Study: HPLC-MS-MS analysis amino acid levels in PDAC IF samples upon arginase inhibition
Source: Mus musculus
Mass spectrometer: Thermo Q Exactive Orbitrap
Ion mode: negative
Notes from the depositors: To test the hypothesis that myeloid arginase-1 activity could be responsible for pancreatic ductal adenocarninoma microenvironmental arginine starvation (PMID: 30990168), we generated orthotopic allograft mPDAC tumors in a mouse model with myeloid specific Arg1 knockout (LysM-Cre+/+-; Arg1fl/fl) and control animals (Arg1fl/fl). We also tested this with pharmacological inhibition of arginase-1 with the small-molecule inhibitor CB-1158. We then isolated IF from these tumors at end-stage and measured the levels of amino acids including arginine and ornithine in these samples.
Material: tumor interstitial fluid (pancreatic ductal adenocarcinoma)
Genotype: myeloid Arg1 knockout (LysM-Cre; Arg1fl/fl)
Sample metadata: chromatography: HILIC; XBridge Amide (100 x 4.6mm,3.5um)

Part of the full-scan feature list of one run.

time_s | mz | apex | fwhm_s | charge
640 | 89.0437 | 6.6e4 | 18 | -
640 | 108.0295 | 1.5e4 | 20 | -
641 | 60.0198 | 3.6e4 | 21 | -
641 | 323.0782 | 2.6e4 | 29 | -
641 | 121.0136 | 2.3e4 | 15 | -
641 | 244.0841 | 2.0e4 | 70 | -
641 | 60.9930 | 1.8e4 | 54 | -
641 | 403.3068 | 1.6e4 | 33 | -
643 | 89.0474 | 1.1e5 | 50 | -
643 | 130.0923 | 2.2e4 | 30 | -
643 | 222.0983 | 2.0e4 | 131 | -
643 | 96.9600 | 1.6e4 | 14 | -
643 | 314.9803 | 1.5e4 | 54 | -
644 | 98.9718 | 6.9e5 | 24 | -
644 | 89.0218 | 2.0e5 | 9 | -
644 | 340.0573 | 3.9e4 | 58 | -
644 | 227.9998 | 3.8e4 | 69 | -
644 | 137.0254 | 2.8e4 | 6 | -
644 | 132.9540 | 2.6e4 | 14 | -
644 | 97.9739 | 1.6e4 | 43 | -
644 | 186.0772 | 1.5e4 | 14 | -
646 | 133.0092 | 2.7e4 | 24 | -
646 | 223.9967 | 2.5e4 | 72 | -
646 | 123.0272 | 1.8e4 | 56 | -
647 | 280.0357 | 3.0e4 | 44 | -
647 | 88.8501 | 2.5e4 | 24 | -
647 | 183.0065 | 1.7e4 | 21 | -
647 | 398.8251 | 1.6e4 | 12 | -
647 | 116.0072 | 1.5e4 | 8 | -
647 | 311.9749 | 1.4e4 | 35 | -
647 | 323.0289 | 1.4e4 | 31 | -
647 | 118.9994 | 1.4e4 | 69 | -
647 | 120.0567 | 1.3e4 | 18 | -
649 | 78.9593 | 2.0e5 | 11 | -
649 | 198.9086 | 9.8e4 | 14 | -
649 | 132.9539 | 2.3e4 | 25 | -
650 | 142.9986 | 2.1e5 | 35 | -
650 | 141.0378 | 3.5e4 | 20 | -
650 | 126.0197 | 1.9e4 | 24 | -
650 | 145.0872 | 1.8e4 | 35 | -
650 | 318.8582 | 1.4e4 | 8 | -
652 | 141.0114 | 1.0e5 | 31 | -
652 | 156.9847 | 3.6e4 | 41 | -
652 | 89.4170 | 3.5e4 | 18 | -
652 | 88.6342 | 3.3e4 | 20 | -
652 | 356.1039 | 2.1e4 | 30 | -
652 | 137.0407 | 1.5e4 | 38 | -
653 | 122.9853 | 4.0e4 | 58 | -
653 | 141.0297 | 2.1e4 | 18 | -
653 | 168.9909 | 1.6e4 | 23 | -
653 | 150.0562 | 1.4e4 | 15 | -
655 | 78.9593 | 2.0e5 | 39 | -
655 | 228.9934 | 1.5e5 | 69 | -
655 | 243.0831 | 1.2e5 | 62 | -
655 | 236.0048 | 2.3e4 | 73 | -
655 | 155.0084 | 1.7e4 | 38 | -
655 | 254.9608 | 1.4e4 | 11 | -
656 | 213.9444 | 1.3e4 | 26 | -
658 | 135.0299 | 6.2e4 | 9 | -
658 | 85.9999 | 4.8e4 | 87 | -
658 | 174.9471 | 4.6e4 | 66 | -
658 | 121.0133 | 3.0e4 | 35 | -
658 | 96.9601 | 1.8e4 | 26 | -
658 | 270.9349 | 1.5e4 | 20 | -
658 | 130.0596 | 1.4e4 | 27 | -
659 | 137.1046 | 7.4e5 | 11 | -
659 | 74.0329 | 2.0e4 | 49 | -
659 | 85.0047 | 1.5e4 | 29 | -
661 | 226.9964 | 5.3e5 | 72 | -
661 | 134.8948 | 5.2e5 | 39 | -
661 | 173.0043 | 2.4e5 | 77 | -
661 | 92.9280 | 1.9e5 | 45 | -
661 | 136.8917 | 1.5e5 | 22 | -
661 | 218.0354 | 1.1e5 | 44 | -
661 | 146.0457 | 9.6e4 | 65 | -
661 | 145.0143 | 9.1e4 | 69 | -
661 | 124.0074 | 9.0e4 | 9 | -
661 | 215.0329 | 6.8e4 | 34 | -
661 | 145.0616 | 6.6e4 | 6 | -
661 | 135.8947 | 4.9e4 | 31 | -
661 | 175.0248 | 4.7e4 | 6 | -
661 | 179.1051 | 4.6e4 | 9 | -
661 | 151.0263 | 4.4e4 | 5 | -
661 | 154.9282 | 3.6e4 | 66 | -
661 | 288.9086 | 3.5e4 | 40 | -
661 | 156.9842 | 3.4e4 | 104 | -
661 | 136.1004 | 3.2e4 | 17 | -
661 | 220.0325 | 3.0e4 | 46 | -
661 | 132.9002 | 2.4e4 | 29 | -
661 | 89.4182 | 1.9e4 | 14 | -
661 | 217.0298 | 1.7e4 | 6 | -
661 | 100.9608 | 1.5e4 | 14 | -
661 | 156.9253 | 1.4e4 | 12 | -
662 | 122.0329 | 3.7e4 | 18 | -
662 | 133.0093 | 3.2e4 | 29 | -
662 | 137.0243 | 2.7e4 | 37 | -
662 | 154.9950 | 1.5e4 | 17 | -
664 | 89.0018 | 1.1e5 | 23 | -
664 | 114.9363 | 4.5e4 | 22 | -
664 | 132.9730 | 1.4e4 | 52 | -
666 | 87.0090 | 3.7e5 | 70 | -
666 | 89.0276 | 1.7e5 | 25 | -
666 | 133.0195 | 3.6e4 | 82 | -
666 | 136.8630 | 2.2e4 | 76 | -
666 | 260.9524 | 1.8e4 | 25 | -
666 | 180.9412 | 1.8e4 | 19 | -
667 | 178.9451 | 1.2e5 | 52 | -
667 | 88.9362 | 6.6e4 | 9 | -
667 | 236.9159 | 4.1e4 | 37 | -
667 | 133.0187 | 3.4e4 | 46 | -
667 | 290.9038 | 1.6e4 | 36 | -
667 | 78.9192 | 1.4e4 | 55 | -
667 | 173.1184 | 1.3e4 | 25 | -
669 | 158.9931 | 1.8e5 | 67 | -
669 | 60.0198 | 3.5e4 | 14 | -
669 | 100.9687 | 3.0e4 | 69 | -
669 | 138.0562 | 1.4e4 | 45 | -
669 | 121.9997 | 1.4e4 | 37 | -
670 | 96.9760 | 2.8e5 | 168 | -
670 | 88.8492 | 9.4e4 | 12 | -
670 | 99.9714 | 3.9e4 | 73 | -
670 | 140.6675 | 3.7e4 | 11 | -
670 | 240.9075 | 1.4e4 | 12 | -
672 | 101.0243 | 5.3e5 | 83 | -
672 | 135.0298 | 6.4e4 | 14 | -
672 | 185.1184 | 1.4e4 | 29 | -
673 | 238.9116 | 4.0e4 | 29 | -
673 | 141.0629 | 3.8e4 | 29 | -
673 | 140.9728 | 3.3e4 | 28 | -
673 | 125.9003 | 3.1e4 | 28 | -
673 | 136.1014 | 2.4e4 | 40 | -
673 | 294.9416 | 2.4e4 | 34 | -
673 | 75.0282 | 1.4e4 | 28 | -
673 | 312.8981 | 1.4e4 | 14 | -
675 | 137.1046 | 7.3e5 | 15 | -
675 | 127.0013 | 2.6e5 | 50 | -
675 | 176.9493 | 1.4e5 | 63 | -
675 | 89.0342 | 6.4e4 | 12 | -
675 | 132.9546 | 2.8e4 | 40 | -
675 | 296.9374 | 2.4e4 | 36 | -
675 | 130.0923 | 2.0e4 | 28 | -
675 | 418.0178 | 1.8e4 | 9 | -
675 | 177.9490 | 1.6e4 | 29 | -
676 | 194.9466 | 5.2e4 | 73 | -
676 | 254.9739 | 2.4e4 | 28 | -
676 | 61.9899 | 1.9e4 | 20 | -
678 | 80.9171 | 1.6e4 | 61 | -
680 | 142.9986 | 1.3e5 | 6 | -
680 | 141.0116 | 8.7e4 | 44 | -
680 | 140.9862 | 2.9e4 | 16 | -
680 | 130.0823 | 1.9e4 | 20 | -
680 | 306.0767 | 1.4e4 | 54 | -
680 | 150.0562 | 1.3e4 | 8 | -
681 | 114.9364 | 4.8e4 | 112 | -
681 | 119.0305 | 2.5e4 | 88 | -
681 | 186.1136 | 1.6e4 | 46 | -
683 | 89.0224 | 2.2e5 | 9 | -
683 | 238.8916 | 2.4e4 | 19 | -
683 | 292.9459 | 1.4e4 | 31 | -
683 | 332.9511 | 1.3e4 | 29 | -
686 | 137.1046 | 7.2e5 | 9 | -
686 | 94.9250 | 1.0e5 | 110 | -
686 | 141.0125 | 7.8e4 | 15 | -
686 | 89.0342 | 5.4e4 | 11 | -
686 | 178.8435 | 4.6e4 | 31 | -
686 | 96.9221 | 2.3e4 | 14 | -
686 | 222.9680 | 2.0e4 | 51 | -
686 | 105.9604 | 1.5e4 | 31 | -
686 | 150.0020 | 1.3e4 | 19 | -
686 | 294.9605 | 1.3e4 | 11 | -
687 | 89.0013 | 8.3e4 | 9 | -
687 | 254.0153 | 3.9e4 | 61 | -
687 | 192.9585 | 2.1e4 | 60 | -
687 | 155.0085 | 1.9e4 | 14 | -
687 | 130.0922 | 1.8e4 | 15 | -
687 | 398.0318 | 1.7e4 | 54 | -
687 | 100.9608 | 1.4e4 | 23 | -
689 | 201.1357 | 5.2e4 | 25 | -
689 | 268.7790 | 3.3e4 | 58 | -
689 | 227.2017 | 2.9e4 | 157 | -
689 | 330.9558 | 2.7e4 | 45 | -
689 | 178.8402 | 2.4e4 | 52 | -
689 | 89.0380 | 2.4e4 | 19 | -
689 | 418.0179 | 1.8e4 | 29 | -
689 | 278.9287 | 1.5e4 | 33 | -
689 | 278.9864 | 1.5e4 | 30 | -
690 | 88.6346 | 2.2e4 | 17 | -
690 | 270.9348 | 1.5e4 | 38 | -
692 | 151.0401 | 1.4e4 | 45 | -
694 | 140.0119 | 5.4e5 | 48 | -
694 | 140.9862 | 2.5e4 | 27 | -
694 | 266.0783 | 1.4e4 | 12 | -
695 | 89.2009 | 6.4e4 | 8 | -
695 | 89.4172 | 2.1e4 | 41 | -
695 | 141.3671 | 2.0e4 | 15 | -
695 | 88.6346 | 1.8e4 | 15 | -
696 | 156.9855 | 2.5e4 | 40 | -
698 | 138.0868 | 1.7e5 | 21 | -
698 | 170.9023 | 2.3e4 | 129 | -
698 | 113.0357 | 1.9e4 | 181 | -
699 | 137.1046 | 6.5e5 | 25 | -
699 | 87.0091 | 4.3e5 | 47 | -
699 | 142.9987 | 7.4e4 | 55 | -
699 | 223.0711 | 4.8e4 | 25 | -
699 | 318.0737 | 4.0e4 | 33 | -
699 | 137.3401 | 2.0e4 | 12 | -
699 | 268.9013 | 1.9e4 | 44 | -
701 | 88.8496 | 7.3e4 | 12 | -
701 | 137.7556 | 7.2e4 | 6 | -
701 | 60.0197 | 3.6e4 | 13 | -
701 | 138.0729 | 2.6e4 | 15 | -
701 | 219.0931 | 1.9e4 | 13 | -
701 | 186.1138 | 1.8e4 | 12 | -
701 | 108.0295 | 1.4e4 | 31 | -
702 | 121.0137 | 2.3e4 | 56 | -
704 | 138.0879 | 2.9e5 | 27 | -
704 | 138.1365 | 1.2e5 | 18 | -
704 | 154.0623 | 8.3e4 | 44 | -
704 | 138.2634 | 7.9e4 | 9 | -
704 | 138.1117 | 7.0e4 | 16 | -
704 | 122.0248 | 5.1e4 | 77 | -
704 | 125.9003 | 4.6e4 | 30 | -
704 | 139.0996 | 4.3e4 | 13 | -
704 | 138.4334 | 3.8e4 | 27 | -
704 | 176.9359 | 1.7e4 | 36 | -
704 | 96.0092 | 1.5e4 | 33 | -
704 | 156.0305 | 1.5e4 | 36 | -
704 | 88.0123 | 1.4e4 | 18 | -
705 | 236.0704 | 4.9e5 | 25 | -
705 | 220.0965 | 4.9e5 | 28 | -
705 | 115.0037 | 2.7e5 | 84 | -
705 | 234.0812 | 1.7e5 | 27 | -
705 | 196.0519 | 1.1e5 | 21 | -
705 | 212.0260 | 7.4e4 | 25 | -
705 | 315.1500 | 6.0e4 | 21 | -
705 | 89.0337 | 5.8e4 | 7 | -
705 | 321.1598 | 5.6e4 | 22 | -
705 | 299.1762 | 5.2e4 | 21 | -
705 | 135.0185 | 5.2e4 | 36 | -
705 | 138.0816 | 4.7e4 | 12 | -
705 | 276.1284 | 4.3e4 | 27 | -
705 | 214.0233 | 3.6e4 | 24 | -
705 | 121.0314 | 2.9e4 | 13 | -
705 | 274.0261 | 2.0e4 | 33 | -
705 | 123.0272 | 1.7e4 | 39 | -
705 | 126.0198 | 1.7e4 | 16 | -
705 | 306.0765 | 1.6e4 | 18 | -
705 | 133.0560 | 1.6e4 | 40 | -
705 | 158.0462 | 1.4e4 | 12 | -
707 | 138.0892 | 2.4e5 | 27 | -
707 | 138.0506 | 1.1e5 | 21 | -
707 | 135.0300 | 9.6e4 | 27 | -
707 | 138.0747 | 6.8e4 | 27 | -
707 | 138.0792 | 3.2e4 | 13 | -
707 | 302.0997 | 3.2e4 | 18 | -
707 | 138.8520 | 2.9e4 | 32 | -
707 | 137.3415 | 2.7e4 | 18 | -
707 | 136.0932 | 1.8e4 | 28 | -
707 | 162.0490 | 1.7e4 | 16 | -
707 | 294.0290 | 1.6e4 | 27 | -
707 | 132.9731 | 1.5e4 | 39 | -
708 | 312.0588 | 1.2e5 | 22 | -
708 | 108.9019 | 6.7e4 | 143 | -
708 | 141.0112 | 5.9e4 | 61 | -
708 | 198.0491 | 4.6e4 | 24 | -
708 | 296.0827 | 4.3e4 | 24 | -
708 | 110.8989 | 4.3e4 | 158 | -
708 | 229.0594 | 2.5e4 | 40 | -
708 | 121.0138 | 2.4e4 | 25 | -
708 | 397.1539 | 1.8e4 | 15 | -
708 | 304.1880 | 1.8e4 | 12 | -
708 | 150.0022 | 1.7e4 | 15 | -
708 | 334.0475 | 1.6e4 | 36 | -
708 | 258.0521 | 1.6e4 | 28 | -
708 | 187.0613 | 1.5e4 | 65 | -
710 | 137.0965 | 4.2e5 | 25 | 1
710 | 147.0299 | 3.6e5 | 127 | -
710 | 136.0870 | 2.3e4 | 25 | -
710 | 149.0608 | 2.0e4 | 81 | -
710 | 115.0209 | 1.9e4 | 86 | -
710 | 258.1176 | 1.9e4 | 21 | -
711 | 130.0510 | 1.3e5 | 68 | -
711 | 189.1245 | 7.9e4 | 19 | -
711 | 354.1059 | 3.7e4 | 24 | -
711 | 238.0684 | 3.6e4 | 34 | -
711 | 307.1512 | 3.4e4 | 24 | -
711 | 178.0862 | 2.2e4 | 22 | -
711 | 174.0702 | 2.0e4 | 15 | -
711 | 185.1183 | 1.5e4 | 48 | -
711 | 149.0456 | 1.4e4 | 7 | -
713 | 191.0198 | 7.1e5 | 134 | 1
713 | 138.0492 | 1.2e5 | 21 | -
713 | 165.0405 | 6.7e4 | 45 | -
713 | 137.9226 | 5.7e4 | 30 | -
713 | 209.0302 | 4.7e4 | 60 | -
713 | 122.0329 | 4.6e4 | 49 | -
713 | 163.0248 | 2.8e4 | 57 | -
713 | 130.0227 | 2.3e4 | 46 | -
713 | 211.9312 | 2.0e4 | 22 | -
713 | 187.1201 | 1.7e4 | 7 | -
714 | 315.0416 | 1.5e5 | 141 | 1
714 | 141.0124 | 4.8e4 | 42 | -
714 | 125.9004 | 4.2e4 | 13 | -
714 | 137.0253 | 3.2e4 | 9 | -
714 | 132.0797 | 1.5e4 | 13 | -
714 | 140.8409 | 1.4e4 | 48 | -
716 | 132.0304 | 6.8e4 | 55 | -
716 | 138.1134 | 5.7e4 | 16 | -
716 | 138.0770 | 4.4e4 | 27 | -
716 | 269.2485 | 1.9e4 | 160 | -
716 | 142.9787 | 1.6e4 | 72 | -
717 | 98.9718 | 7.0e5 | 34 | -
717 | 135.0299 | 7.4e4 | 25 | -
717 | 145.1043 | 4.7e4 | 28 | -
717 | 145.1032 | 3.4e4 | 33 | -
717 | 133.0196 | 3.4e4 | 27 | -
717 | 137.0245 | 3.0e4 | 45 | -
717 | 85.0082 | 2.8e4 | 39 | -
717 | 251.0895 | 2.7e4 | 33 | -
717 | 185.0456 | 1.9e4 | 54 | -
719 | 227.1013 | 7.2e4 | 34 | -
719 | 209.0811 | 3.6e4 | 25 | -
719 | 157.0618 | 1.8e4 | 92 | -
719 | 140.9982 | 1.6e4 | 36 | -
719 | 403.3065 | 1.4e4 | 12 | -
719 | 83.0142 | 1.4e4 | 33 | -
719 | 137.0407 | 1.4e4 | 12 | -
720 | 152.1091 | 1.2e5 | 31 | -
720 | 89.0343 | 5.9e4 | 10 | -
720 | 60.0198 | 3.1e4 | 13 | -
722 | 148.0334 | 2.1e4 | 46 | -
722 | 156.0779 | 1.4e4 | 16 | -
723 | 89.0437 | 5.4e4 | 27 | -
723 | 146.0955 | 3.8e4 | 28 | -
723 | 241.0861 | 3.1e4 | 30 | -
723 | 296.9373 | 1.4e4 | 13 | -
725 | 89.0149 | 6.4e4 | 12 | -
725 | 140.9862 | 2.3e4 | 9 | -
725 | 145.1059 | 2.0e4 | 12 | -
725 | 99.0199 | 1.4e4 | 31 | -
726 | 243.0752 | 6.9e4 | 31 | -
726 | 182.1093 | 6.7e4 | 36 | -
726 | 145.0921 | 4.8e4 | 22 | -
726 | 139.0997 | 2.5e4 | 15 | -
726 | 231.0630 | 1.9e4 | 39 | -
726 | 257.0451 | 1.8e4 | 36 | -
726 | 249.1002 | 1.7e4 | 13 | -
726 | 183.1211 | 1.4e4 | 12 | -
726 | 132.0917 | 1.3e4 | 39 | -
728 | 271.0813 | 3.6e4 | 36 | -
728 | 255.1075 | 3.5e4 | 31 | -
728 | 219.0890 | 3.4e4 | 33 | -
728 | 235.1154 | 3.2e4 | 24 | -
728 | 152.1154 | 3.0e4 | 34 | -
728 | 140.9727 | 2.4e4 | 27 | -
728 | 241.0714 | 2.2e4 | 34 | -
728 | 221.0864 | 1.5e4 | 23 | -
728 | 151.0263 | 1.4e4 | 24 | -
729 | 159.1139 | 2.3e5 | 28 | 1
729 | 182.1156 | 2.3e4 | 30 | -
729 | 155.0082 | 1.7e4 | 39 | -
729 | 165.0890 | 1.3e4 | 21 | -
731 | 281.0897 | 4.7e4 | 36 | -
731 | 265.1157 | 4.0e4 | 39 | -
731 | 145.0930 | 3.8e4 | 33 | -
731 | 186.0773 | 1.9e4 | 59 | -
731 | 247.0368 | 1.8e4 | 21 | -
731 | 173.0966 | 1.5e4 | 27 | -
731 | 226.0123 | 1.4e4 | 56 | -
732 | 61.0202 | 3.7e4 | 19 | -
732 | 203.0567 | 2.7e4 | 39 | -
732 | 319.0636 | 2.2e4 | 19 | -
732 | 130.0594 | 1.6e4 | 132 | -
733 | 133.0101 | 2.0e4 | 20 | -
733 | 88.0124 | 1.4e4 | 37 | -
735 | 88.6346 | 2.3e4 | 45 | -
736 | 88.8492 | 2.8e4 | 21 | -
736 | 140.9861 | 2.3e4 | 8 | -
736 | 187.1340 | 1.3e4 | 25 | -
740 | 89.0532 | 1.3e4 | 12 | -
741 | 137.1046 | 6.3e5 | 12 | -
741 | 74.0249 | 5.2e5 | 33 | -
741 | 125.9000 | 4.0e4 | 27 | -
741 | 138.1024 | 1.5e4 | 9 | -
744 | 61.0198 | 3.8e4 | 15 | -
744 | 60.0199 | 2.7e4 | 12 | -
744 | 131.0461 | 1.5e4 | 29 | -
746 | 89.2002 | 4.5e4 | 12 | -
746 | 133.0102 | 1.4e4 | 18 | -
747 | 155.0082 | 1.8e4 | 21 | -
747 | 96.0092 | 1.5e4 | 50 | -
749 | 98.9718 | 5.4e5 | 16 | -
749 | 89.0479 | 8.3e4 | 13 | -
749 | 141.0227 | 5.7e4 | 90 | -
749 | 89.0372 | 3.3e4 | 12 | -
749 | 125.9001 | 3.3e4 | 26 | -
749 | 133.0195 | 2.1e4 | 26 | -
749 | 130.0924 | 1.8e4 | 21 | -
749 | 253.9779 | 1.7e4 | 45 | -
749 | 311.9746 | 1.5e4 | 13 | -
